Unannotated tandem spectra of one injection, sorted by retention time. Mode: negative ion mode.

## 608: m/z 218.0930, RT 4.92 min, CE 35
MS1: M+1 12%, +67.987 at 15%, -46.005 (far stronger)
156.0556 / 21 | 172.0870 / 100 | 173.0904 / 6

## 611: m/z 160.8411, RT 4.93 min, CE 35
68.9943 / 1 | 91.8760 / 1 | 99.9245 / 3 | 104.9848 / 1 | 114.0161 / 1 | 115.0388 / 1 | 132.9799 / 2 | 157.8620 / 3 | 160.8410 / 100

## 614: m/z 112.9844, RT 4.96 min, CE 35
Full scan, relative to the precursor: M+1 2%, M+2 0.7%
68.9944 / 100 | 112.9843 / 6

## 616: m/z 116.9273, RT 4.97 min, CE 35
59.0124 / 2 | 62.0496 / 1 | 65.9881 / 1 | 71.0124 / 4 | 71.0489 / 1 | 73.0281 / 8 | 75.0074 / 1 | 81.9385 / 1 | 90.0215 / 1 | 93.9863 / 1
94.0586 / 1 | 99.0075 / 1 | 99.9244 / 25 | 100.9247 / 5 | 116.9273 / 100

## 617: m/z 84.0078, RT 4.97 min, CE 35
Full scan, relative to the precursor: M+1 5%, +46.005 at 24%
50.5363 / 29 | 51.5510 / 29 | 53.5568 / 43 | 59.0154 / 34 | 59.7711 / 32 | 66.2516 / 37 | 68.9548 / 100 | 70.6957 / 39 | 74.2401 / 43 | 76.3971 / 38
78.3086 / 36

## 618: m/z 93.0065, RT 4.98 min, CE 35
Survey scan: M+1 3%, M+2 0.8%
50.0432 / 70 | 59.0379 / 80 | 64.9384 / 77 | 81.0306 / 100

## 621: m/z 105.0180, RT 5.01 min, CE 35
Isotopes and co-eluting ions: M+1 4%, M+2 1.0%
59.0125 / 100

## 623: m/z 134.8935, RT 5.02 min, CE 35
89.0231 / 4 | 99.9244 / 5 | 100.9247 / 1 | 134.8934 / 100

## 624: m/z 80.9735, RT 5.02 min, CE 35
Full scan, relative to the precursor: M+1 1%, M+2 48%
55.1557 / 70 | 56.7330 / 81 | 64.5956 / 81 | 67.1487 / 78 | 73.4701 / 85 | 75.5987 / 100 | 79.1523 / 83

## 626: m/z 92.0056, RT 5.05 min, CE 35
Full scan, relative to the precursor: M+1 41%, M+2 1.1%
50.0547 / 29 | 54.9716 / 38 | 59.0125 / 100 | 71.9943 / 29

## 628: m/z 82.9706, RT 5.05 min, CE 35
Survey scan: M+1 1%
66.9578 / 100

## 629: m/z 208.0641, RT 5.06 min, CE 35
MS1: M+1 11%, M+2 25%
122.8930 / 5 | 124.8901 / 2 | 127.8689 / 3 | 156.0557 / 15 | 157.8620 / 16 | 159.8591 / 34 | 162.8381 / 19 | 163.8459 / 7 | 172.0871 / 100 | 173.0905 / 8

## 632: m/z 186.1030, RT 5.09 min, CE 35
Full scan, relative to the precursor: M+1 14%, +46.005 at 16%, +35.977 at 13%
54.9682 / 3 | 59.0126 / 3 | 61.9870 / 12 | 91.8763 / 6 | 99.9243 / 5 | 101.0931 / 3 | 103.0019 / 3 | 121.8665 / 4 | 125.0961 / 18 | 154.9316 / 3
156.0557 / 48 | 157.0590 / 8 | 159.1077 / 3 | 186.1028 / 100

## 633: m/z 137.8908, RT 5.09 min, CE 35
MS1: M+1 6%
54.9525 / 1 | 60.9889 / 1 | 62.0687 / 1 | 91.0023 / 3 | 91.8757 / 2 | 92.9736 / 4 | 94.0122 / 1 | 99.9244 / 2 | 100.9246 / 5 | 101.9226 / 2
104.9631 / 1 | 108.0204 / 4 | 110.9247 / 3 | 126.9083 / 1 | 137.8906 / 100

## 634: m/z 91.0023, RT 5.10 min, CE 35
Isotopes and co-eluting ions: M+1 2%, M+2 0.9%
51.2212 / 35 | 51.8468 / 33 | 53.6329 / 36 | 62.0599 / 47 | 87.7118 / 100

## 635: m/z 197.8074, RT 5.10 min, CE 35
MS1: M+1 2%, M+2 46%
160.8411 / 37 | 162.8381 / 100 | 197.8071 / 79

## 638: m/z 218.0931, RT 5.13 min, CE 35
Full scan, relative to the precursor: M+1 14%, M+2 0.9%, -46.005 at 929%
156.0557 / 22 | 172.0870 / 100 | 173.0903 / 7

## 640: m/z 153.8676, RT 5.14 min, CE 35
91.8749 / 1 | 118.8985 / 1 | 126.9024 / 1 | 153.8675 / 100

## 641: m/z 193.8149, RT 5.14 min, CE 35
91.8754 / 2 | 148.0603 / 2 | 158.8457 / 100 | 176.8944 / 7 | 193.8147 / 54

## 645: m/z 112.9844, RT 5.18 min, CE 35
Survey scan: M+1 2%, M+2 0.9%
68.9944 / 100 | 112.9843 / 6

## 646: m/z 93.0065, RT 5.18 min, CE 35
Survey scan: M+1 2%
56.0437 / 74 | 63.9567 / 100 | 66.0225 / 70

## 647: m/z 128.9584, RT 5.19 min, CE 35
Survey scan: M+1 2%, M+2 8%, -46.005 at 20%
54.9709 / 11 | 55.0174 / 11 | 61.9445 / 10 | 62.0577 / 11 | 73.8815 / 12 | 74.9378 / 12 | 82.9527 / 99 | 84.0077 / 23 | 84.9417 / 100 | 85.0280 / 23
88.0390 / 32 | 99.9245 / 27 | 109.0160 / 13 | 110.0949 / 13 | 110.1018 / 15

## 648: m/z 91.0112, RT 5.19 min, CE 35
51.7924 / 50 | 62.0584 / 69 | 62.0616 / 46 | 63.7685 / 45 | 70.6348 / 55 | 71.1382 / 41 | 87.7142 / 70 | 87.7169 / 100

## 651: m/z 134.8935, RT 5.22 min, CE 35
89.0231 / 2 | 99.9244 / 4 | 134.8934 / 100

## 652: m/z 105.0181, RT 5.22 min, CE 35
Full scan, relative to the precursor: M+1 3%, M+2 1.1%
59.0125 / 100

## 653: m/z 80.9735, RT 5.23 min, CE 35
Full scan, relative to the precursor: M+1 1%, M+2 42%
51.4380 / 72 | 62.0628 / 86 | 68.0106 / 88 | 70.6145 / 100 | 76.7458 / 83

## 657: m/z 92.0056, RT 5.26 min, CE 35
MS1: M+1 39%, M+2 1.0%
53.9670 / 20 | 55.0611 / 25 | 59.0125 / 100 | 65.0132 / 27 | 68.9376 / 22 | 71.1015 / 24 | 74.0381 / 21

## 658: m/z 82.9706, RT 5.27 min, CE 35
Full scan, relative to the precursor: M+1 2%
56.0087 / 8 | 66.9578 / 100

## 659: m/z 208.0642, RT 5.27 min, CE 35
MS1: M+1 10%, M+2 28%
118.9914 / 2 | 156.0557 / 22 | 172.0871 / 100 | 173.0904 / 8

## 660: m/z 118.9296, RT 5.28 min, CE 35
54.9609 / 4 | 55.0680 / 3 | 59.0125 / 100 | 61.9869 / 7 | 62.0619 / 3 | 81.0490 / 4 | 94.0739 / 4

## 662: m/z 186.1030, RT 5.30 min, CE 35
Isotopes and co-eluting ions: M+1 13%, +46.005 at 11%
54.9662 / 3 | 57.9743 / 3 | 59.0126 / 3 | 72.0343 / 2 | 74.0994 / 2 | 80.9636 / 3 | 91.8749 / 5 | 94.0061 / 3 | 94.1153 / 3 | 102.9555 / 6
125.0960 / 13 | 142.8927 / 13 | 147.0960 / 3 | 156.0557 / 36 | 157.0589 / 4 | 159.0985 / 3 | 159.8592 / 4 | 186.1028 / 100

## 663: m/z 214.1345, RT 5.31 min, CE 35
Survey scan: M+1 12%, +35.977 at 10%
89.0230 / 2 | 110.1402 / 2 | 137.9706 / 2 | 155.8020 / 2 | 156.0558 / 27 | 164.1607 / 2 | 177.9015 / 2 | 178.0713 / 3 | 208.1337 / 2 | 214.1345 / 100

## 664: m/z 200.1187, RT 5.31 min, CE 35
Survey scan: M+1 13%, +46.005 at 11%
53.0363 / 2 | 54.9496 / 2 | 80.1016 / 2 | 91.8761 / 5 | 111.8829 / 2 | 112.8847 / 2 | 116.8574 / 2 | 151.9930 / 2 | 156.0556 / 26 | 162.1520 / 2
162.8381 / 19 | 164.8352 / 16 | 184.0871 / 10 | 196.2403 / 2 | 200.1185 / 100

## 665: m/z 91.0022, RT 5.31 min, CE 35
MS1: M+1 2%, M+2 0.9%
53.0228 / 44 | 54.9859 / 51 | 58.4357 / 48 | 65.6556 / 55 | 70.5644 / 52 | 73.4277 / 66 | 81.0502 / 60 | 87.7183 / 100 | 87.7212 / 54

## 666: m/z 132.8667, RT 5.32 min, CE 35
132.8666 / 100

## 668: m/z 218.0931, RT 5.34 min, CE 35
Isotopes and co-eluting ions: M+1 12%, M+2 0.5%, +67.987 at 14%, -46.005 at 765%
156.0557 / 15 | 172.0871 / 100 | 173.0904 / 6

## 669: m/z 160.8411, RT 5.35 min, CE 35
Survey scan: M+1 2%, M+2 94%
160.8411 / 100

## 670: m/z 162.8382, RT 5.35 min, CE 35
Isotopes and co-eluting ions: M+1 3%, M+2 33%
118.9913 / 1 | 162.8381 / 100

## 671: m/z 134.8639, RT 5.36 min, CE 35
89.0231 / 1 | 134.8642 / 100

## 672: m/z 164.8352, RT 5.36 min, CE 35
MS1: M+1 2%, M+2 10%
164.8352 / 100

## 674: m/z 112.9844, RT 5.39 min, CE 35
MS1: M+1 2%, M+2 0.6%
68.9944 / 100 | 112.9844 / 6

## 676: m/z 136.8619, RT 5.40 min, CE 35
91.0022 / 1 | 92.9186 / 1 | 136.8617 / 100

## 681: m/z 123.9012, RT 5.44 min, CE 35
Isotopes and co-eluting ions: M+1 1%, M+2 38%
51.9377 / 7 | 53.0711 / 7 | 71.0615 / 8 | 76.0493 / 9 | 91.8759 / 14 | 94.1187 / 10 | 119.8411 / 8 | 123.9009 / 100

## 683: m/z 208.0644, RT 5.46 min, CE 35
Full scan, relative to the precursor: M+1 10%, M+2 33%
156.0557 / 17 | 172.0871 / 100 | 173.0904 / 9

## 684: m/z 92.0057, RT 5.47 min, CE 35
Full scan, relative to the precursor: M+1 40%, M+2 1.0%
51.3406 / 23 | 57.9514 / 24 | 58.5807 / 26 | 62.0624 / 26 | 70.6411 / 27 | 74.6577 / 26 | 80.8316 / 25 | 82.9208 / 27 | 87.7178 / 100

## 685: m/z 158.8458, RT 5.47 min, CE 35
52.8941 / 4 | 62.0623 / 5 | 62.0686 / 4 | 68.9943 / 76 | 78.0751 / 6 | 80.9015 / 5 | 91.8763 / 9 | 93.9810 / 5 | 96.0964 / 5 | 101.0289 / 5
102.9874 / 9 | 105.9064 / 5 | 112.9843 / 81 | 130.9824 / 17 | 158.8458 / 100

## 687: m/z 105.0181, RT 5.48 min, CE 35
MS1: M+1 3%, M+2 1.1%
54.9694 / 3 | 59.0125 / 100 | 59.9951 / 4 | 61.9269 / 3 | 69.9129 / 3 | 69.9674 / 3

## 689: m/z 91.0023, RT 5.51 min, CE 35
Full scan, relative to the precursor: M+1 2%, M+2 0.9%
50.1147 / 42 | 51.3091 / 35 | 54.0286 / 42 | 59.2548 / 46 | 59.9302 / 42 | 63.2427 / 44 | 70.2987 / 39 | 70.4881 / 41 | 87.7158 / 100 | 87.7201 / 86

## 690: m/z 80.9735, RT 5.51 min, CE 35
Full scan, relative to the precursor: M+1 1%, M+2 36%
52.3234 / 71 | 52.6291 / 75 | 54.7362 / 71 | 54.9287 / 79 | 54.9745 / 79 | 58.3027 / 72 | 62.0334 / 100 | 62.4248 / 95 | 62.7004 / 76

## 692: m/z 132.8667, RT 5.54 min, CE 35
132.8666 / 100

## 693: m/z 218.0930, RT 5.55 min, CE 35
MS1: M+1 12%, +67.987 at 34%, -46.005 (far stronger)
154.9462 / 3 | 156.0557 / 29 | 172.0870 / 100 | 173.0904 / 6

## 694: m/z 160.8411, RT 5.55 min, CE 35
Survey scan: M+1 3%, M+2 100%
54.8956 / 11 | 91.8755 / 17 | 99.9244 / 17 | 131.0439 / 14 | 147.1772 / 13 | 158.8199 / 15 | 160.8411 / 100

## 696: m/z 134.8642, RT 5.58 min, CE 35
58.0768 / 1 | 58.0800 / 1 | 66.8983 / 1 | 89.0231 / 8 | 134.8641 / 100

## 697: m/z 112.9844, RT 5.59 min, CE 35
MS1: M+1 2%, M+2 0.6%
68.9944 / 100 | 112.9843 / 6

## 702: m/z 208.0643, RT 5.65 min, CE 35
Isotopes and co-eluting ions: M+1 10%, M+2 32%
124.0062 / 5 | 156.0556 / 11 | 172.0870 / 100 | 173.0904 / 10

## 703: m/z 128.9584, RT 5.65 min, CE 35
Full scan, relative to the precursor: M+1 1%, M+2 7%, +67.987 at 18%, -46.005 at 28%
51.8208 / 23 | 51.8390 / 28 | 52.3918 / 23 | 61.9869 / 88 | 65.2697 / 27 | 71.1362 / 27 | 76.1157 / 28 | 78.8578 / 32 | 82.9528 / 100 | 84.9418 / 30
87.7167 / 58 | 87.7190 / 52 | 110.2808 / 32 | 110.3281 / 29 | 111.5941 / 30 | 114.4499 / 30

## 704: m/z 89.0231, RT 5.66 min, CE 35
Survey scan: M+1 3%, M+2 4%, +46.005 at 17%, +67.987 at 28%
54.9490 / 2 | 59.9541 / 2 | 62.0680 / 3 | 71.0124 / 3 | 85.9251 / 3 | 89.0231 / 100

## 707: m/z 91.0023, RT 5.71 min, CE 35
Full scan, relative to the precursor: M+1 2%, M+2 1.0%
50.6476 / 41 | 62.5555 / 46 | 69.9829 / 47 | 70.5867 / 50 | 70.5992 / 64 | 87.7188 / 100 | 87.7213 / 90

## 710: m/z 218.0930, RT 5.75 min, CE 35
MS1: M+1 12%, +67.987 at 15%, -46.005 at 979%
154.9463 / 10 | 156.0557 / 21 | 172.0870 / 100 | 172.9570 / 7 | 173.0905 / 7

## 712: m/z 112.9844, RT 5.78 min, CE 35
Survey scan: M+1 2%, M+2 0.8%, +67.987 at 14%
68.9944 / 100 | 84.9892 / 2 | 87.7159 / 2 | 112.9843 / 6

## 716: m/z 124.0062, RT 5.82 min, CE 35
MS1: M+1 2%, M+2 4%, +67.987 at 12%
59.0330 / 1 | 62.0448 / 1 | 62.0624 / 2 | 66.0811 / 1 | 75.0243 / 2 | 79.9560 / 45 | 106.9797 / 2 | 124.0062 / 100

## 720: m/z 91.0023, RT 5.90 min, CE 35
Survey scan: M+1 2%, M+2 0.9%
50.9170 / 57 | 59.9839 / 100 | 62.0472 / 64 | 64.0187 / 68 | 68.0018 / 63 | 73.1052 / 74 | 81.1076 / 75

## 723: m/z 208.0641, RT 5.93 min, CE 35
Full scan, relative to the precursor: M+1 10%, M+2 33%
91.8755 / 2 | 124.0062 / 5 | 156.0558 / 17 | 172.0871 / 100 | 173.0904 / 8

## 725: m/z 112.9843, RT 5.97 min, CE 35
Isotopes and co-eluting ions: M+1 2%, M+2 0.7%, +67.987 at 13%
68.9944 / 100 | 81.0548 / 2 | 84.9893 / 2 | 91.8768 / 2 | 112.9843 / 6

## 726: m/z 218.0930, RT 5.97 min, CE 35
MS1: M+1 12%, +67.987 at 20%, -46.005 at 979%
154.9464 / 10 | 156.0557 / 21 | 172.0870 / 100 | 172.9570 / 7 | 173.0903 / 8

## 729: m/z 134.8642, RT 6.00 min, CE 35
89.0231 / 12 | 91.8768 / 1 | 96.9992 / 1 | 104.9243 / 1 | 110.0361 / 1 | 134.8641 / 100

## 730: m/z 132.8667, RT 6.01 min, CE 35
57.0444 / 1 | 62.0670 / 1 | 87.7109 / 2 | 87.7133 / 1 | 132.8666 / 100

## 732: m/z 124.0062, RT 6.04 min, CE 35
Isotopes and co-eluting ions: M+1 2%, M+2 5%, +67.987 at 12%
60.9863 / 2 | 79.9560 / 53 | 91.8763 / 2 | 124.0062 / 100

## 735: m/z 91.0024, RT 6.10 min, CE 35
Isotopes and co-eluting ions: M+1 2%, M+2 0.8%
55.7393 / 46 | 56.0936 / 39 | 60.6312 / 47 | 61.4939 / 53 | 62.0168 / 50 | 62.0410 / 48 | 62.1392 / 51 | 65.5534 / 44 | 66.7744 / 45 | 70.4476 / 42
71.8093 / 45 | 74.5516 / 44 | 86.1253 / 48 | 87.7158 / 100 | 87.7200 / 69

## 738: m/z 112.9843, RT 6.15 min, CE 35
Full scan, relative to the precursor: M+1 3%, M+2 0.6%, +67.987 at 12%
54.9656 / 2 | 62.0411 / 2 | 68.9944 / 100 | 71.9511 / 2 | 80.0560 / 3 | 91.8754 / 2 | 112.9841 / 6

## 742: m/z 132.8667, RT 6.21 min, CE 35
87.7209 / 1 | 91.8750 / 1 | 132.8666 / 100

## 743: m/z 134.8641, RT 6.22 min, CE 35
54.9673 / 1 | 61.9905 / 1 | 81.0431 / 1 | 81.0542 / 1 | 89.0231 / 2 | 94.0075 / 1 | 125.8392 / 1 | 126.0913 / 1 | 134.8641 / 100

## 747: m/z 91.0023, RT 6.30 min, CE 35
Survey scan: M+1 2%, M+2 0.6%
50.1899 / 53 | 62.1354 / 58 | 68.4162 / 59 | 79.9145 / 54 | 81.0450 / 64 | 84.9774 / 58 | 87.7102 / 59 | 87.7140 / 83 | 87.7166 / 100 | 87.7189 / 98
87.7216 / 68 | 87.7251 / 61

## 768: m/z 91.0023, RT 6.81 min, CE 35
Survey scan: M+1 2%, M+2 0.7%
52.8247 / 31 | 67.6026 / 31 | 70.5422 / 31 | 70.6881 / 32 | 87.7096 / 100 | 87.7122 / 34

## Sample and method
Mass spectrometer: Thermo Q Exactive Orbitrap
Preparation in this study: Retinas pooled (3 per sample), homogenized with Precellys in 1:1 methanol/water then 8:1:1 acetonitrile/methanol/acetone; HILIC amide column, Q Exactive Orbitrap, positive and negative modes, Compound Discoverer.
This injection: run type: pooled QC; material: Eye tissue; chromatography: HILIC; Thermo Accucore Amide HILIC (150 x 2.1mm, 2.6um)
Title: Metabolomic analysis of Axon Regeneration in Xenopus laevis Retina
Accession: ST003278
